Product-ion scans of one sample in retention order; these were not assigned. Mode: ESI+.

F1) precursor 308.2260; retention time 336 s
207.881(13)  209.880(100)  209.986(6)  210.884(17)  211.880(7)  225.896(3)  227.889(47)  245.899(6)  250.904(11)  268.920(4)

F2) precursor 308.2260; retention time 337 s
207.883(4)  209.877(100)  210.879(20)  211.878(2)  224.005(2)  227.890(30)  228.887(3)  228.926(3)  229.890(7)  250.915(3)

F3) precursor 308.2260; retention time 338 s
207.883(8)  208.887(2)  209.879(100)  210.878(17)  211.887(3)  225.080(2)  225.892(5)  227.889(39)  229.893(2)  249.900(3)

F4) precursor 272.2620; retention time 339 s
72.938(5)  87.048(12)  131.072(10)  183.215(6)  212.242(50)  213.237(7)  230.252(100)  231.248(14)  237.105(10)  254.251(6)

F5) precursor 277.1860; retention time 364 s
132.911(17)  133.915(100)  149.910(24)  150.918(18)  151.927(17)  163.082(25)  167.924(24)  179.112(57)  201.050(14)  235.175(43)

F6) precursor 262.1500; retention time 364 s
186.097(60)  187.098(35)  202.129(17)  203.138(20)  205.082(10)  232.094(41)  246.117(100)  247.110(10)  247.125(48)  247.287(11)

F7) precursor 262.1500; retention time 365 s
92.063(4)  104.058(5)  117.076(4)  145.097(6)  186.096(17)  187.096(10)  203.131(38)  232.104(22)  246.117(100)  247.126(45)

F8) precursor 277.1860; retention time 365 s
132.905(31)  133.914(76)  149.913(46)  150.916(65)  151.934(23)  159.125(23)  167.919(35)  177.903(20)  179.108(100)  235.177(71)

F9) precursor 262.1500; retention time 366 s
118.068(9)  121.129(10)  146.057(16)  153.076(11)  187.103(14)  203.135(9)  232.104(15)  246.117(100)  247.121(32)  262.149(26)

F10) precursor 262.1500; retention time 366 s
91.052(11)  133.918(12)  144.093(13)  186.100(19)  187.100(55)  203.136(25)  232.104(17)  246.115(100)  247.130(31)  248.143(10)

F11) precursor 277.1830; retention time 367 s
123.051(13)  132.903(13)  133.915(100)  147.100(21)  149.911(14)  150.914(32)  179.112(27)  198.926(26)  201.049(57)  236.175(21)

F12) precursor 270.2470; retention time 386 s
71.089(6)  81.077(18)  88.079(100)  95.089(22)  121.000(7)  145.074(6)  170.050(7)  198.935(8)  200.902(8)  225.855(28)

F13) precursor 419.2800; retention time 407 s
109.106(11)  155.066(13)  250.096(6)  260.088(6)  293.142(6)  297.103(6)  305.300(6)  342.823(14)  398.379(7)  419.285(100)

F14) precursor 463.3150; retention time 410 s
95.052(30)  98.028(32)  105.077(53)  186.098(30)  199.093(55)  211.160(60)  248.167(29)  347.834(64)  367.186(29)  377.201(100)

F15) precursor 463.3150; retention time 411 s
93.122(5)  105.073(13)  127.039(5)  141.053(3)  217.112(3)  337.160(13)  347.825(6)  360.119(4)  377.208(6)  463.312(100)

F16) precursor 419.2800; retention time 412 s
91.056(100)  112.051(13)  184.957(12)  187.025(21)  188.057(22)  194.025(13)  233.015(12)  293.135(16)  334.181(12)  419.282(81)

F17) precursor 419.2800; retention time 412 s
91.058(100)  92.059(6)  121.016(6)  153.076(5)  184.954(24)  186.943(12)  202.965(19)  277.014(7)  293.148(10)  419.284(86)

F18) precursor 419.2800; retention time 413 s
91.058(100)  92.060(7)  184.950(20)  184.975(5)  256.022(5)  293.144(5)  294.138(6)  333.177(4)  334.177(3)  419.280(68)

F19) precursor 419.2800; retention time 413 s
91.057(100)  121.017(3)  181.103(3)  184.953(12)  185.965(2)  193.092(2)  277.016(3)  293.144(8)  380.053(3)  419.283(52)

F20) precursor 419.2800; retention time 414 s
91.058(100)  92.062(4)  121.014(3)  123.031(4)  184.952(7)  202.966(2)  256.021(4)  293.143(2)  380.060(6)  419.281(45)

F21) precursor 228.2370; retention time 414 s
72.048(14)  72.083(6)  79.063(6)  81.072(10)  100.078(16)  102.098(7)  109.105(5)  130.127(10)  146.067(5)  228.238(100)

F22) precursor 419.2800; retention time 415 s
91.058(100)  92.059(4)  121.017(4)  142.065(6)  171.068(3)  181.108(2)  184.954(17)  256.020(2)  293.138(5)  333.170(5)

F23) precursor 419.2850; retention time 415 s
121.016(4)  171.063(2)  181.103(5)  184.948(11)  202.965(4)  256.022(5)  293.141(7)  333.172(10)  380.061(2)  419.280(100)

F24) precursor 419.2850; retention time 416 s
91.058(67)  121.009(3)  142.053(5)  165.074(3)  184.950(11)  256.022(3)  293.141(7)  294.138(3)  333.172(3)  419.283(100)

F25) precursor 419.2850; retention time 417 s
91.057(17)  92.062(2)  127.043(2)  142.065(1)  155.071(1)  171.066(3)  184.949(2)  293.139(7)  333.178(3)  419.282(100)

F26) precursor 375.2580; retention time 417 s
71.075(4)  98.987(4)  171.085(8)  171.133(12)  183.815(4)  249.106(4)  249.120(4)  254.874(5)  318.994(4)  375.257(100)

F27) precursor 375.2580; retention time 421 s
95.053(3)  102.059(2)  109.104(3)  125.010(2)  141.140(2)  157.061(10)  184.075(2)  249.116(12)  289.851(3)  375.257(100)

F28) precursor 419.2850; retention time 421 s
91.060(5)  163.154(4)  192.127(14)  293.119(11)  293.144(17)  316.886(6)  374.317(6)  376.331(9)  380.980(5)  419.284(100)

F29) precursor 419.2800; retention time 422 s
91.059(22)  121.014(3)  184.078(3)  186.029(3)  270.070(3)  280.097(3)  293.142(3)  354.869(6)  374.303(10)  419.281(100)

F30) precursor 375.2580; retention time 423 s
83.082(7)  86.096(10)  109.068(4)  149.032(3)  157.069(3)  159.045(5)  249.129(5)  250.112(4)  254.834(4)  375.259(100)

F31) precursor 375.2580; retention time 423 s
125.009(22)  127.037(96)  146.074(18)  147.085(18)  184.081(17)  209.882(17)  248.110(59)  249.108(100)  259.900(18)  276.856(16)

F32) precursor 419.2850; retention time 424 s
88.084(12)  111.042(3)  125.062(3)  184.970(4)  229.210(3)  232.976(4)  293.140(17)  314.197(10)  343.814(4)  419.285(100)

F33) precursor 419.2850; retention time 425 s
71.077(9)  91.055(6)  114.924(5)  142.062(11)  254.259(6)  293.139(5)  333.176(8)  347.205(6)  402.361(6)  419.290(100)

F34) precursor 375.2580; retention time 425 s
121.068(5)  153.006(6)  184.071(12)  205.150(7)  218.926(6)  278.893(8)  289.154(5)  291.852(7)  333.141(7)  375.255(100)

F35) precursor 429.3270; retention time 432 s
91.051(2)  109.100(3)  138.993(2)  161.132(2)  182.108(2)  270.186(2)  347.820(4)  365.856(2)  366.821(4)  429.328(100)

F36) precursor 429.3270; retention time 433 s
107.088(3)  129.075(4)  138.994(3)  171.115(4)  285.271(3)  285.831(4)  324.325(5)  330.837(9)  347.816(4)  429.327(100)

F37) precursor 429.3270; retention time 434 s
82.082(4)  109.069(5)  112.083(4)  133.106(3)  157.072(20)  166.158(5)  261.151(4)  325.293(5)  366.822(5)  429.326(100)

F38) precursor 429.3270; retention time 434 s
67.058(4)  119.082(4)  236.850(3)  311.301(5)  330.817(10)  352.105(6)  412.317(3)  429.329(100)

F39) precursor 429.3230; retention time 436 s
95.095(7)  120.978(12)  135.114(6)  138.997(16)  155.103(10)  171.163(8)  270.071(6)  322.319(6)  330.827(10)  429.325(100)

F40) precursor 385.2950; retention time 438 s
131.091(10)  161.137(6)  173.135(41)  184.082(13)  269.846(10)  270.846(7)  287.859(24)  291.846(6)  343.899(19)  385.296(100)

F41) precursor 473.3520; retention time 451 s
109.101(3)  131.052(3)  217.150(3)  244.264(3)  325.092(3)  352.319(2)  368.188(11)  414.837(2)  473.352(100)

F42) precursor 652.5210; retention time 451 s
102.095(5)  252.178(2)  270.285(100)  271.289(12)  317.279(2)  575.395(13)  594.748(2)  594.887(3)  598.768(2)  652.519(3)

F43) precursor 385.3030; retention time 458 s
67.060(5)  77.045(6)  107.089(7)  125.006(7)  237.231(7)  244.921(7)  281.116(6)  286.294(5)  287.861(32)  385.299(100)

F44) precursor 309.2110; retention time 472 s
109.103(5)  162.889(4)  165.070(4)  192.881(4)  209.878(100)  210.886(11)  211.004(4)  227.888(36)  229.896(8)  245.894(4)

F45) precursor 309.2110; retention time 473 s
86.026(7)  135.047(14)  209.880(100)  210.141(5)  210.888(7)  212.869(6)  227.888(29)  228.888(5)  244.946(6)  250.909(6)

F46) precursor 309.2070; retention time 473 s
166.905(7)  192.880(5)  198.939(4)  209.879(100)  210.882(52)  211.878(17)  222.931(20)  224.043(6)  227.892(25)  245.897(8)

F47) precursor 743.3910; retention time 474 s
81.070(7)  97.032(7)  181.095(9)  258.200(7)  269.106(20)  497.275(34)  497.315(9)  498.283(20)  571.242(8)  743.393(100)

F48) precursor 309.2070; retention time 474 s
115.008(3)  207.888(11)  209.878(100)  210.887(24)  211.877(6)  212.872(4)  227.886(7)  227.904(9)  245.909(14)  250.914(9)

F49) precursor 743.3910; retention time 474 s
85.067(15)  254.079(32)  269.099(14)  409.237(45)  413.145(14)  497.283(100)  498.284(16)  511.282(15)  655.336(36)  743.385(66)

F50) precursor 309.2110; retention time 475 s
142.080(4)  209.880(100)  210.886(11)  211.875(12)  212.890(4)  227.888(18)  227.907(10)  228.889(4)  246.909(4)  250.908(4)

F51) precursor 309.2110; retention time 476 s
78.986(9)  183.122(7)  209.879(100)  210.873(23)  211.875(28)  227.889(53)  235.902(12)  250.907(22)  251.904(18)  252.088(9)

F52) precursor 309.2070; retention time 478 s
192.873(12)  208.879(12)  209.880(100)  209.908(20)  210.885(36)  211.871(21)  227.887(30)  228.895(34)  230.863(8)  268.932(8)

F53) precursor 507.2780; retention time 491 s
84.047(5)  89.060(4)  97.110(4)  133.082(4)  171.082(4)  244.071(4)  321.708(4)  335.391(4)  360.094(5)  507.282(100)

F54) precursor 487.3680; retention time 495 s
71.089(2)  107.862(2)  128.072(2)  178.890(2)  264.201(2)  267.845(2)  305.158(4)  413.328(2)  417.823(2)  487.368(100)

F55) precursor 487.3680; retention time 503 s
95.088(3)  105.075(2)  121.106(5)  260.178(3)  303.188(3)  383.891(2)  386.445(5)  398.855(3)  431.304(6)  487.364(100)

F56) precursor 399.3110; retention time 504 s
82.067(9)  108.081(17)  155.085(12)  168.060(6)  184.081(7)  235.037(6)  246.219(6)  281.056(6)  358.858(6)  399.312(100)

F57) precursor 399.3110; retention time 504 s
87.095(12)  93.077(5)  114.091(6)  150.973(4)  166.073(4)  184.085(10)  239.765(6)  289.195(3)  368.731(5)  399.310(100)

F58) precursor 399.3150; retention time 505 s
82.065(9)  83.088(6)  96.050(5)  119.089(5)  207.090(5)  247.171(6)  264.270(5)  325.169(5)  338.871(15)  399.319(100)

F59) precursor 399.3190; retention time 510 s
86.098(7)  87.047(5)  101.062(7)  135.122(11)  184.079(14)  189.157(6)  265.275(6)  286.890(6)  358.321(6)  399.316(100)

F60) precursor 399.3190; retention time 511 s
86.097(9)  95.054(5)  98.988(5)  117.072(4)  125.003(15)  135.125(8)  184.081(6)  297.320(6)  378.737(9)  399.318(100)

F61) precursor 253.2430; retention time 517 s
69.046(5)  93.071(6)  98.060(100)  99.067(10)  101.083(15)  131.074(9)  138.954(15)  141.069(5)  210.226(5)  250.094(5)

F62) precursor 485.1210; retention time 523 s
130.976(3)  135.127(3)  186.144(4)  199.931(4)  215.041(4)  219.178(8)  252.275(3)  283.138(3)  400.858(6)  485.118(100)

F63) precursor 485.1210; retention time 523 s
153.096(3)  175.133(6)  219.174(6)  227.962(3)  250.250(6)  286.045(4)  316.150(10)  382.244(3)  438.225(3)  485.118(100)

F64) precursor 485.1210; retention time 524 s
162.146(8)  203.162(7)  282.049(9)  315.074(7)  402.159(7)  456.148(5)  485.122(100)

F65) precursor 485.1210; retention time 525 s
110.106(4)  219.178(6)  227.970(4)  267.054(4)  306.290(4)  439.251(4)  443.349(4)  485.116(100)

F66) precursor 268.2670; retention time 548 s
69.072(4)  84.082(4)  86.100(66)  95.095(3)  119.038(2)  126.099(5)  140.116(4)  142.128(10)  244.267(2)  268.269(100)

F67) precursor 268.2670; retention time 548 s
86.100(80)  87.102(5)  88.079(3)  109.107(5)  140.110(4)  142.127(6)  156.133(3)  156.148(4)  170.155(3)  268.268(100)

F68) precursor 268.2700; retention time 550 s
69.076(2)  84.084(7)  86.100(78)  87.014(2)  87.104(3)  140.107(5)  142.129(2)  156.142(3)  170.157(2)  268.270(100)

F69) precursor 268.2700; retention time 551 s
67.054(2)  69.073(3)  84.084(3)  86.100(81)  87.099(5)  112.076(3)  112.087(2)  140.112(4)  156.142(2)  268.268(100)

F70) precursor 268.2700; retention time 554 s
68.059(7)  84.088(6)  85.108(6)  86.101(100)  86.952(6)  99.071(5)  102.094(10)  132.075(6)  190.068(8)  268.270(82)

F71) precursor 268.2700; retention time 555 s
83.088(6)  86.100(55)  102.100(5)  140.112(5)  143.130(6)  148.090(6)  156.137(6)  179.088(5)  199.948(6)  268.268(100)

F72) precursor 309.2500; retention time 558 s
77.040(9)  91.056(14)  105.074(19)  109.067(8)  133.107(11)  135.048(67)  146.075(14)  161.100(100)  162.104(9)  209.878(18)

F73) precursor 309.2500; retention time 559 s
77.043(10)  91.057(14)  95.087(8)  105.074(12)  109.068(10)  118.080(8)  135.048(59)  146.078(16)  161.100(100)  209.879(18)

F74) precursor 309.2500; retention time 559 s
77.042(12)  91.060(12)  95.089(6)  105.071(9)  118.080(13)  135.049(58)  146.073(10)  161.100(100)  162.105(10)  209.878(8)

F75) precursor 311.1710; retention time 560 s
81.076(14)  91.056(10)  95.088(12)  105.074(23)  118.081(25)  135.047(100)  161.100(100)  162.105(15)  191.009(13)  248.994(17)

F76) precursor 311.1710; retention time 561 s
107.054(16)  118.081(22)  135.047(67)  146.075(20)  161.099(100)  207.040(18)  248.994(36)  250.974(20)  265.026(42)  281.063(20)

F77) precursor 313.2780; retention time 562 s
191.005(99)  191.016(27)  207.038(89)  248.993(100)  249.995(53)  250.975(24)  265.030(81)  266.026(51)  267.016(29)  281.058(42)

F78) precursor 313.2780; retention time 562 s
73.048(17)  179.009(12)  191.004(69)  192.986(17)  207.035(64)  209.021(21)  248.994(100)  249.993(18)  250.977(32)  265.025(63)

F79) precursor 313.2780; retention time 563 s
73.048(21)  191.008(46)  207.036(39)  248.994(100)  249.990(19)  250.978(39)  251.981(17)  265.026(82)  266.029(28)  281.063(34)

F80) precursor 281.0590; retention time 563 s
77.042(35)  79.058(40)  81.073(70)  83.089(64)  86.064(29)  93.073(100)  95.090(45)  97.068(29)  97.106(42)  107.089(37)

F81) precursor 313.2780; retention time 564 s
73.050(16)  106.091(16)  191.008(49)  207.037(33)  208.035(14)  209.022(15)  248.994(100)  250.979(42)  265.023(61)  281.053(28)

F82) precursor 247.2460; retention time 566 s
79.058(9)  105.074(8)  105.082(8)  121.105(11)  124.091(100)  132.900(8)  149.088(21)  150.905(13)  150.919(12)  191.005(24)

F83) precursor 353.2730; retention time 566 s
77.040(30)  79.059(48)  81.074(100)  91.056(37)  93.071(54)  95.088(56)  109.068(48)  109.104(26)  165.133(99)  166.127(22)

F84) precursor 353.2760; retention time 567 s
79.058(25)  93.070(50)  95.088(29)  105.071(32)  107.090(25)  109.069(31)  111.066(38)  119.084(24)  147.116(24)  165.132(100)

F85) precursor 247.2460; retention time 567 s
93.073(17)  107.068(6)  124.091(100)  125.091(14)  148.090(24)  165.116(7)  185.938(12)  191.008(6)  207.051(10)  218.129(7)

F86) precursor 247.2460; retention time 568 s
77.041(10)  80.061(7)  107.090(19)  124.089(100)  140.958(8)  176.062(7)  191.004(18)  192.075(7)  193.001(10)  203.086(11)

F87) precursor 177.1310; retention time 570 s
77.041(27)  79.057(22)  91.057(100)  105.072(66)  107.051(28)  115.057(41)  117.073(32)  119.089(74)  122.079(26)  133.105(21)

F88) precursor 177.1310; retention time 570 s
77.043(40)  79.057(33)  91.057(100)  103.057(29)  105.074(48)  107.052(25)  115.058(28)  117.073(36)  119.089(72)  122.075(26)

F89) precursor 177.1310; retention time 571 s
77.043(29)  79.057(21)  91.057(100)  105.072(55)  107.051(34)  115.058(42)  117.071(42)  119.088(39)  122.076(35)  137.100(22)

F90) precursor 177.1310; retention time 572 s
77.043(47)  82.073(21)  91.057(100)  103.059(27)  105.073(70)  107.051(37)  115.058(42)  117.073(29)  119.088(80)  122.077(22)

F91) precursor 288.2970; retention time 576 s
88.079(22)  102.095(18)  105.037(22)  106.089(41)  176.066(50)  177.074(45)  203.078(100)  204.090(43)  232.080(46)  288.297(21)

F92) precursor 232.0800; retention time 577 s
151.057(24)  152.064(10)  153.863(11)  176.065(100)  177.073(35)  178.086(21)  202.076(21)  203.079(73)  204.083(25)  232.081(31)

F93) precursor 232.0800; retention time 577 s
151.057(43)  175.066(10)  176.067(100)  177.056(12)  177.074(30)  178.073(13)  202.068(24)  203.079(58)  204.085(57)  232.081(18)

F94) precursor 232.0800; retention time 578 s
128.063(10)  150.049(11)  152.065(15)  176.066(100)  177.073(38)  178.070(10)  195.089(10)  202.076(12)  203.078(68)  204.083(26)

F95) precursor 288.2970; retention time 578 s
88.079(33)  105.037(14)  106.090(41)  157.030(13)  176.067(54)  177.075(47)  178.078(12)  203.079(100)  204.085(78)  232.079(22)

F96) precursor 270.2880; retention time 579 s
102.090(27)  102.096(100)  116.111(64)  119.062(24)  130.127(22)  131.126(24)  151.058(56)  176.067(50)  177.077(91)  203.073(78)

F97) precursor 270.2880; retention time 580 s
72.081(15)  102.095(41)  116.111(13)  130.127(17)  144.144(22)  203.076(19)  204.088(12)  210.216(11)  232.083(13)  270.285(100)

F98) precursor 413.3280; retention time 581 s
77.011(8)  85.047(17)  88.031(7)  104.074(7)  116.058(28)  138.034(11)  156.137(8)  156.146(9)  228.236(9)  413.327(100)

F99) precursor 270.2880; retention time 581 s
85.068(14)  88.079(45)  102.092(24)  116.114(28)  117.111(9)  137.965(10)  160.968(7)  176.071(10)  252.290(8)  270.285(100)

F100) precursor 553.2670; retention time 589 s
109.115(3)  164.919(3)  175.154(3)  296.229(15)  297.899(4)  314.336(4)  419.193(12)  430.229(4)  526.605(8)  553.265(100)

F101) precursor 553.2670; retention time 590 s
95.046(6)  123.118(6)  135.124(4)  164.925(5)  240.230(5)  286.123(4)  355.846(4)  411.221(5)  419.187(7)  553.263(100)

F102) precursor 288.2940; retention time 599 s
70.069(37)  85.100(8)  88.079(100)  91.062(7)  102.100(6)  106.086(13)  106.095(6)  145.015(7)  184.915(7)  226.269(7)

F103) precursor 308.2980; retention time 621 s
57.065(10)  72.047(100)  81.075(38)  83.086(9)  93.072(11)  95.087(17)  100.077(18)  114.095(17)  142.121(9)  209.879(10)

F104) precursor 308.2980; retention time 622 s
72.048(100)  81.073(12)  86.102(8)  93.070(9)  95.087(9)  100.078(9)  109.104(9)  114.095(10)  209.879(10)  270.912(14)

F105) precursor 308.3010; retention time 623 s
67.098(16)  72.047(100)  81.074(22)  93.077(10)  114.097(27)  116.110(8)  128.108(10)  146.985(10)  209.875(21)  228.876(9)

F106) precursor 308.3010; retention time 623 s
67.057(6)  72.046(100)  77.040(9)  81.072(38)  93.070(10)  109.106(7)  114.092(11)  142.127(8)  209.876(15)  209.892(8)

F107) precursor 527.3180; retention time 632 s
229.126(4)  236.244(4)  242.133(3)  270.132(8)  320.171(4)  375.240(9)  482.272(7)  483.303(5)  487.349(13)  527.322(100)

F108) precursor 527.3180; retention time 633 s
151.032(10)  160.088(9)  229.130(15)  306.161(25)  346.894(8)  464.270(7)  467.750(7)  482.290(18)  504.029(6)  527.324(100)

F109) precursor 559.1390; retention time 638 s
101.051(3)  155.050(3)  203.246(7)  216.101(4)  269.970(5)  281.056(3)  284.179(3)  305.137(3)  412.812(8)  559.132(100)

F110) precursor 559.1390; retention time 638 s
133.064(2)  209.032(2)  209.076(3)  226.064(2)  236.243(2)  242.104(2)  382.417(2)  491.983(2)  492.138(1)  559.139(100)

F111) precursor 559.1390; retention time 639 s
209.039(1)  226.048(1)  236.245(2)  269.000(1)  382.074(1)  427.132(1)  439.238(1)  478.423(1)  548.450(2)  559.138(100)

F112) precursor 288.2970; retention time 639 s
70.068(34)  88.078(100)  103.106(20)  106.089(59)  108.080(11)  138.956(18)  142.043(16)  250.985(16)  251.099(24)  261.102(13)

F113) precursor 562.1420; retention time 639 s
124.080(4)  194.200(3)  268.081(4)  354.339(6)  402.368(5)  425.299(4)  441.823(4)  458.824(4)  460.665(6)  562.134(100)

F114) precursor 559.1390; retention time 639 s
415.335(1)  471.546(1)  475.681(1)  559.141(100)

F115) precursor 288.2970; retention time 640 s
70.069(25)  79.045(14)  88.078(100)  106.093(44)  119.004(13)  178.969(10)  217.101(10)  248.996(10)  250.981(10)  288.300(14)

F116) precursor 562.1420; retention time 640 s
97.108(3)  109.037(4)  123.119(4)  166.056(5)  333.130(4)  450.891(4)  495.182(5)  517.466(4)  545.098(4)  562.140(100)

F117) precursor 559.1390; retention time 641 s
137.139(1)  236.243(1)  252.980(1)  269.004(1)  318.372(1)  442.349(1)  559.141(100)

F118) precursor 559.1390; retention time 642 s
552.045(1)  559.139(100)
